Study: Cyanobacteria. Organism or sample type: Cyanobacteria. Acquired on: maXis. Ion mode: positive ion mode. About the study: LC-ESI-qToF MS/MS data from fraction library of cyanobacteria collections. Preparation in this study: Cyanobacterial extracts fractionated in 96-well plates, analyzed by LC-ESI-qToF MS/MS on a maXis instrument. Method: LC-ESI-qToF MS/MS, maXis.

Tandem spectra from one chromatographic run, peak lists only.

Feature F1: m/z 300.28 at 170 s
140.14:11 142.95:2 171.62:2 200.51:2 226.89:2 235.17:3 238.97:2 242.60:2 244.21:2 256.16:2 256.99:2 257.25:2 261.19:3 263.73:2 264.24:6 293.25:2 299.97:2 300.28:100

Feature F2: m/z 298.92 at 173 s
109.10:58 140.14:70 140.17:77 141.14:58 180.96:58 213.07:68 219.10:100 241.02:81 251.61:68 253.13:71 254.02:62 254.88:64 257.03:55 258.95:70 261.64:62 263.06:58 263.10:83 296.98:58

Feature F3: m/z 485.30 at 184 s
199.15:29 267.22:23 267.87:22 295.09:22 305.00:23 313.17:22 382.84:23 403.84:21 412.28:27 413.27:42 422.05:22 425.59:23 430.29:24 431.29:33 448.30:21 466.31:36 470.29:100 485.29:32

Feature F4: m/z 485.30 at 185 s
182.12:48 288.40:44 296.10:40 366.36:55 376.89:43 384.86:40 389.99:44 408.53:44 412.28:62 413.88:36 414.26:75 423.11:59 462.10:55 466.31:35 470.28:100 485.28:42

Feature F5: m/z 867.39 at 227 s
453.17:100 454.17:33 455.16:15

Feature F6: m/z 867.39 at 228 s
453.17:100 454.17:27 455.17:15

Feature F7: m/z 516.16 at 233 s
125.99:7 137.56:7 146.98:8 182.07:8 206.02:7 254.04:9 303.11:10 349.33:6 364.53:7 404.51:7 437.19:100 437.26:7 438.20:22 439.20:12 453.67:7 465.84:7 467.35:7 469.12:7

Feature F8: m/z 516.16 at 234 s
111.05:8 144.95:7 198.96:6 236.99:6 261.01:6 294.01:7 304.13:7 308.91:7 366.01:7 386.61:8 437.19:100 437.97:8 438.19:25 453.64:9 468.14:6 481.17:6 514.15:7 516.15:11

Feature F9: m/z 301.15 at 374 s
123.08:6 128.48:6 136.73:6 212.87:6 231.13:6 256.00:7 258.27:6 258.92:7 276.94:5 278.89:6 278.91:6 285.28:5 301.14:100

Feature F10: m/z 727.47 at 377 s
303.14:8 336.27:7 350.93:6 356.27:6 356.89:7 369.20:7 411.98:9 419.19:8 461.02:7 529.72:6 612.97:6 639.41:6 650.42:7 656.78:6 662.86:8 663.76:8 683.95:7 727.46:100

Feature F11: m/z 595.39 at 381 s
141.05:4 171.05:5 273.15:6 301.13:4 317.12:4 319.17:4 333.17:5 347.18:5 436.86:5 437.21:5 460.82:4 468.10:4 509.27:9 510.27:4 513.76:4 546.81:4 593.64:4 595.38:100

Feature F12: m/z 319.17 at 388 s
111.05:9 248.94:8 249.52:9 280.87:8 286.03:11 293.10:10 299.24:9 319.17:100 319.22:14

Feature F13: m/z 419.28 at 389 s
141.09:3 145.94:3 270.95:3 293.13:3 310.92:3 312.28:3 321.16:3 334.83:3 342.08:3 358.89:3 361.06:3 375.01:3 417.39:3 419.18:18 419.28:100

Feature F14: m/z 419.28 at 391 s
155.07:4 172.08:2 200.95:2 207.13:2 232.10:3 271.13:2 307.99:2 329.18:2 353.11:3 356.88:3 379.10:2 380.23:2 386.22:3 401.56:2 406.87:3 417.58:2 419.18:23 419.27:100

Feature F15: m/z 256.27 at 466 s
46.52:4 85.77:4 87.32:4 95.08:4 123.08:4 177.13:4 196.91:3 212.99:5 219.17:2 256.15:4 256.26:100

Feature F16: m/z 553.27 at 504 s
137.01:9 236.91:9 251.66:11 300.93:10 344.02:9 416.88:8 418.88:9 426.80:8 433.00:8 539.99:10 550.62:5 550.78:8 551.36:12 553.03:14 553.26:100

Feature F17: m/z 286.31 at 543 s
148.95:4 184.13:4 202.01:6 276.43:5 284.24:6 284.29:32 284.33:6 286.17:4 286.31:100

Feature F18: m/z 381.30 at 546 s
78.93:3 109.10:4 140.06:3 158.97:3 168.87:3 203.57:3 226.95:3 245.16:3 302.21:3 302.29:3 324.30:3 325.49:3 378.28:4 379.28:3 381.04:3 381.12:4 381.24:5 381.30:100

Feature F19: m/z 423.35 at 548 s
142.09:7 246.23:6 264.68:7 288.92:10 306.92:6 357.15:7 382.23:6 421.34:5 423.28:11 423.34:100 423.59:6

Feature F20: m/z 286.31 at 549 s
83.95:6 152.95:6 211.14:6 220.94:8 228.23:6 240.72:6 241.99:9 243.13:6 245.88:6 284.29:53 286.31:100

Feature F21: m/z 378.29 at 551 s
107.97:29 131.00:24 172.09:26 214.98:24 226.95:26 264.90:27 299.22:25 313.20:26 332.82:25 341.06:30 378.22:27 378.29:100 378.41:24

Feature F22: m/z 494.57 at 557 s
74.73:5 135.05:6 226.95:13 270.32:7 288.92:7 288.98:7 314.84:5 337.83:6 362.34:7 373.21:5 381.29:12 382.30:19 409.18:6 431.37:5 455.12:5 489.81:6 492.89:6 494.56:100

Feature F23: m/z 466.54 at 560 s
219.09:5 235.13:5 239.15:8 255.29:6 270.31:5 278.24:6 392.93:7 430.91:7 440.97:6 466.24:7 466.53:100

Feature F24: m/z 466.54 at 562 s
242.28:11 270.31:5 329.16:6 343.30:6 381.32:5 443.16:6 463.27:6 464.39:6 466.53:100

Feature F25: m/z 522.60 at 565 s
133.09:7 184.89:8 270.32:6 313.04:6 347.85:9 425.84:6 453.17:6 479.27:5 480.27:8 481.26:7 481.98:7 482.27:6 489.32:10 503.75:8 519.32:6 519.36:7 520.48:6 522.59:100

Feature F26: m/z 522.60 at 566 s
162.91:7 184.93:6 226.95:7 251.13:6 252.89:5 268.31:7 271.31:5 295.66:6 306.89:6 320.86:10 328.85:6 405.23:6 430.80:5 479.27:6 518.96:6 520.32:7 520.58:8 522.60:100

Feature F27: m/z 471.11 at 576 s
116.05:7 128.14:9 158.97:6 172.11:31 173.11:8 174.11:7 226.95:6 286.04:10 288.03:9 357.17:7 397.16:6 433.00:6 453.81:6 468.54:19 469.34:6 469.55:9 471.10:100 471.33:17

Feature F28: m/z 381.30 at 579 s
106.95:6 145.94:6 172.97:7 185.89:7 226.94:5 269.87:7 282.31:7 319.27:10 370.80:8 379.19:11 379.24:6 379.28:6 381.30:100

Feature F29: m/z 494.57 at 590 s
199.04:4 226.95:12 242.28:6 258.05:4 288.92:6 290.92:4 295.01:4 314.81:4 329.25:4 329.89:4 363.38:4 369.23:4 435.58:4 453.79:4 491.29:4 492.56:17 494.35:4 494.56:100

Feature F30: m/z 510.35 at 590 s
186.99:9 238.94:7 271.34:8 294.93:8 306.90:11 318.80:9 339.21:8 374.88:8 471.09:6 500.35:8 506.40:10 507.19:8 507.52:9 508.58:80 510.34:100 510.58:18 510.69:8

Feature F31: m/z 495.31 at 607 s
158.96:4 159.00:1 178.01:1 226.95:6 264.93:1 288.92:1 294.95:1 362.92:1 414.26:1 429.26:1 430.91:1 471.80:1 492.55:2 493.55:1 495.24:1 495.30:100 495.43:1 495.57:6

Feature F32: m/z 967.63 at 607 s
226.95:8 362.92:6 430.92:5 494.56:22 495.30:100 495.56:7 496.30:27 496.58:5 497.30:7 498.30:5 692.83:4 967.62:21 967.88:5

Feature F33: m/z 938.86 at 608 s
226.95:48 271.31:9 362.91:9 397.24:9 398.80:10 402.80:9 430.91:10 442.87:11 466.53:100 466.64:10 467.54:58 468.55:13 495.30:14 566.90:9 702.86:11 731.56:9 883.49:9 938.85:9

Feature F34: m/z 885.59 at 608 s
226.95:13 231.16:7 301.14:6 362.93:11 410.47:27 411.31:10 411.47:10 413.27:48 414.27:8 414.34:8 414.78:6 494.57:10 495.30:100 496.30:43 497.30:12 522.59:8 523.61:6 885.58:18

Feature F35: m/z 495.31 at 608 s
158.96:2 172.11:1 226.95:5 266.29:1 270.31:1 346.87:1 362.93:2 363.14:1 363.93:1 428.22:1 467.23:1 471.80:1 484.50:1 492.55:2 493.56:1 495.16:1 495.30:100 495.57:6

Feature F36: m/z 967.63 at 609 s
158.96:9 226.95:17 288.93:7 301.19:8 322.85:7 362.39:8 405.31:8 430.89:7 494.56:50 495.30:100 495.57:18 496.30:37 496.57:7 498.30:9 536.33:8 693.83:7 834.78:10 967.62:33

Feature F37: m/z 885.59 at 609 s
135.06:6 172.11:8 226.95:13 242.92:7 252.88:8 277.20:8 327.08:6 362.93:11 410.47:18 411.47:11 413.26:30 480.98:8 494.55:9 495.30:100 496.30:23 523.60:9 687.27:7 885.58:12

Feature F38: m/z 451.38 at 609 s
185.89:7 226.95:6 259.03:9 265.17:7 297.06:6 381.30:11 388.86:5 409.02:8 413.26:11 451.38:100 451.45:5

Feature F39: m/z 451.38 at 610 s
79.33:5 184.89:5 226.95:3 260.89:3 283.84:5 313.17:4 316.98:4 319.31:4 334.93:4 370.21:4 381.30:4 383.30:3 413.27:11 449.37:5 449.72:5 451.25:4 451.28:4 451.37:100

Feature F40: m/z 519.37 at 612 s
124.12:22 158.96:28 226.98:32 249.07:42 270.31:24 271.32:19 305.13:22 305.91:18 361.19:18 385.82:20 405.81:19 451.38:100 452.37:40 453.37:19 487.18:19 516.35:22 517.52:23 517.56:24

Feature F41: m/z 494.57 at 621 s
158.96:5 220.94:4 226.95:25 241.22:4 270.31:4 286.90:3 288.92:7 360.32:4 362.93:7 363.79:5 381.31:6 392.29:5 426.21:4 473.86:4 479.46:4 488.00:4 492.55:6 494.57:100

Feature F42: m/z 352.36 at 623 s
234.18:8 236.92:10 270.27:8 304.26:8 312.86:9 314.19:15 339.36:7 350.19:11 352.21:8 352.36:100

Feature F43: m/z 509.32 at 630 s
142.95:4 171.06:3 211.20:3 226.95:5 256.31:3 306.90:7 308.88:4 371.16:4 372.17:4 374.88:3 408.79:3 477.98:3 495.86:4 506.55:5 507.57:3 509.31:100 509.53:4 509.58:15

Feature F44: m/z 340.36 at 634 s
158.97:6 163.92:6 283.29:5 291.88:8 338.34:5 340.18:6 340.36:100 340.67:7

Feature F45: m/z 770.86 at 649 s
90.97:8 158.96:22 159.97:8 195.00:14 226.95:100 228.96:11 235.13:8 362.92:30 430.91:45 432.91:11 498.90:51 499.90:9 505.13:9 566.89:32 568.90:10 634.88:13 766.48:8 768.79:8

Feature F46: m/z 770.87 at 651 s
155.15:9 158.96:37 195.00:10 226.95:100 226.99:10 227.96:8 235.13:10 301.18:8 362.93:9 390.86:8 430.91:38 498.90:39 566.89:13 584.96:9 634.87:18 707.66:9 745.84:9 767.67:8

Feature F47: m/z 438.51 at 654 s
113.13:2 145.04:2 175.03:2 186.22:2 199.42:3 214.25:3 253.77:2 301.12:2 301.17:5 302.18:3 371.15:3 413.55:3 436.35:3 438.20:3 438.26:2 438.32:2 438.50:100 438.78:2

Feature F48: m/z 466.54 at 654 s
128.70:11 158.96:9 173.12:10 212.23:10 228.95:8 295.11:9 335.31:8 353.27:10 353.81:9 362.93:15 397.80:7 464.32:11 464.53:5 466.25:9 466.53:100 466.63:10

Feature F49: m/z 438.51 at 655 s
186.89:2 214.25:2 226.95:1 233.92:2 261.40:2 270.31:2 301.17:2 321.85:1 332.09:2 344.25:2 371.16:3 384.08:2 390.84:2 438.28:2 438.32:1 438.35:1 438.50:100 438.67:2

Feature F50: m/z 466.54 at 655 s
158.97:11 226.95:15 233.22:8 266.11:9 270.30:9 346.21:7 354.28:9 407.07:8 430.91:6 464.25:8 464.51:8 464.69:9 466.32:9 466.36:9 466.53:100 466.64:8 466.81:7

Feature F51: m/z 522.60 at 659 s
158.96:3 172.81:2 184.89:4 216.92:2 226.95:4 270.31:3 317.90:2 320.86:4 327.35:1 386.25:1 388.85:5 415.10:1 437.50:1 489.33:2 519.82:1 520.58:2 522.60:100 522.76:1

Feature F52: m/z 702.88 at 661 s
56.59:8 147.34:6 158.96:28 187.96:7 226.95:89 227.95:6 362.92:36 414.78:6 430.91:100 446.89:6 498.91:30 566.89:25 568.89:7 670.95:6 676.95:7 698.21:6 699.26:6 700.65:6

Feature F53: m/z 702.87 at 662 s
90.97:7 158.96:42 207.14:7 226.95:95 346.88:7 354.23:7 362.92:35 363.92:7 385.18:7 430.91:100 431.91:10 498.90:25 502.87:9 566.89:17 567.88:13 569.19:7 569.36:10 634.86:7

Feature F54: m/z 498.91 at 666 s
123.14:5 146.12:5 158.96:12 184.89:4 226.95:100 227.96:7 294.94:10 296.94:6 320.87:10 362.93:22 363.93:5 455.31:7 455.35:5 495.57:11 496.31:8 496.57:10 496.80:10 498.87:4

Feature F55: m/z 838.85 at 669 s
158.96:23 226.95:100 227.95:7 263.12:7 334.94:8 362.92:20 430.92:27 431.92:9 446.80:8 498.90:15 566.89:38 634.88:14 702.86:42 770.86:9 771.88:7 772.97:8 786.18:7 838.84:9

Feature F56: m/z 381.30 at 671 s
102.88:6 133.01:7 145.94:6 147.03:6 148.03:7 170.00:5 175.06:5 203.09:5 233.11:6 287.17:5 315.21:27 316.21:8 317.22:6 342.22:100 342.28:5 343.22:26 344.22:14 379.26:6

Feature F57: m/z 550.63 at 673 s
77.96:7 107.08:8 226.95:8 243.94:8 254.28:7 284.29:10 327.57:7 349.19:8 398.25:8 441.21:12 441.32:8 497.28:100 498.28:28 547.39:10 547.85:10 548.38:7 548.57:7 550.63:37

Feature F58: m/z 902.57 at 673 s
226.95:100 321.87:10 362.92:20 430.91:14 492.26:15 552.31:10 566.88:14 566.99:10 634.88:12 702.89:17 770.84:27 814.55:10 815.55:10 870.80:13 898.74:11 899.73:17 899.80:17 902.55:22

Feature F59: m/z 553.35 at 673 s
226.95:4 441.22:7 497.28:100 498.28:41 499.28:8 515.30:4 550.41:4 550.63:12 553.34:4

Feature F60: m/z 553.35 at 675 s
216.92:4 226.94:5 229.15:4 306.27:5 344.29:5 352.89:9 362.92:5 441.21:15 497.28:100 498.28:48 499.28:9 500.28:5 508.54:6 509.55:8 511.82:5 550.62:27 551.44:5 551.63:9

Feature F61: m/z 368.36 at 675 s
72.83:9 114.10:7 184.89:15 197.97:7 244.38:7 252.87:8 257.01:8 282.31:100 283.32:15 286.29:7 298.31:7 301.21:15 308.33:14 324.32:9 326.34:32 328.34:15 368.35:87 368.42:17

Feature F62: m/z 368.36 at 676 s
135.05:4 142.08:3 184.89:5 216.93:3 229.95:3 252.87:4 282.31:57 283.32:22 284.32:4 301.21:3 301.23:3 308.33:8 309.34:7 312.33:5 326.34:29 327.34:6 368.35:100 368.46:5

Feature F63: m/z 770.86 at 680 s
56.73:6 158.96:15 226.95:100 352.95:6 362.93:25 430.91:45 432.93:6 438.88:6 498.90:49 499.91:7 502.33:6 503.43:7 566.89:28 567.89:13 568.89:13 634.88:17 635.87:6 770.85:7

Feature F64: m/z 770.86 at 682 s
122.69:6 158.96:16 226.95:100 227.97:8 235.13:6 263.12:6 362.92:23 430.91:28 431.92:13 498.90:45 499.90:12 566.88:35 567.94:6 589.84:6 634.88:11 702.85:7 767.47:6 770.85:11

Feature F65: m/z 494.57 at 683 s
101.05:2 152.14:3 153.35:3 158.96:5 226.95:16 228.22:2 242.29:3 256.26:2 294.93:2 301.02:2 312.88:2 353.46:2 379.93:2 381.30:3 470.15:2 492.55:4 494.30:3 494.56:100

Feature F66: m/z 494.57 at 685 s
158.96:2 226.95:16 227.03:2 229.07:2 242.28:2 270.32:2 294.94:2 319.14:1 349.92:1 355.98:1 359.14:1 362.93:2 430.29:2 436.33:2 469.19:1 491.40:1 494.57:100 494.79:1

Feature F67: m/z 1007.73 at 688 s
137.14:10 173.02:7 226.95:33 266.98:8 285.24:9 314.15:8 362.92:10 430.91:21 634.87:14 702.86:15 729.49:21 770.85:14 838.80:7 896.76:8 940.83:9 941.82:9 967.70:7 1007.71:100

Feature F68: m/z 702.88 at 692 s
158.96:48 226.95:100 227.00:10 252.87:9 294.93:18 295.84:10 362.55:9 362.93:30 421.23:10 430.91:50 431.92:22 495.12:11 497.29:9 498.90:27 499.91:11 566.89:17 643.52:13 701.36:9

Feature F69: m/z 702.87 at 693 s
119.09:7 158.96:33 159.98:6 226.95:100 235.13:6 295.12:6 298.92:6 304.98:7 362.92:29 363.92:6 430.91:92 432.91:7 461.87:6 498.90:33 566.89:11 634.86:7 665.44:6 702.86:10

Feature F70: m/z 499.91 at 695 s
100.07:5 133.06:5 158.96:22 182.90:5 226.95:100 294.94:7 317.28:5 317.92:6 320.86:5 362.92:16 363.92:9 389.35:5 432.96:5 482.97:6 496.57:6 497.34:6 497.56:9 498.37:5

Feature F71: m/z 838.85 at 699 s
90.98:8 158.97:8 226.95:100 227.95:6 294.94:13 322.20:5 362.92:5 423.88:6 430.92:20 498.90:6 566.89:22 567.91:6 604.28:5 634.89:9 702.86:38 703.87:5 770.86:6 771.86:7

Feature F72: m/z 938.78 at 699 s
226.95:100 228.95:10 294.94:12 362.93:19 430.91:26 434.89:9 498.91:17 634.88:16 666.81:9 698.77:9 703.88:17 770.85:11 804.87:11 820.74:9 824.24:11 848.00:10 935.73:9 937.09:9

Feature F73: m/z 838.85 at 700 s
158.96:18 226.95:100 227.95:21 228.96:7 294.94:16 296.86:9 362.93:39 430.91:22 431.92:7 524.82:7 566.89:28 567.89:21 573.49:7 634.88:21 702.86:28 770.86:17 823.90:6 838.56:7

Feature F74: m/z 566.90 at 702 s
151.15:9 158.96:50 226.95:100 282.32:9 282.34:8 294.94:31 295.94:9 304.92:9 362.92:63 363.93:10 430.91:77 431.06:9 432.92:13 498.88:9 564.60:12 564.83:8 566.59:20 566.63:14
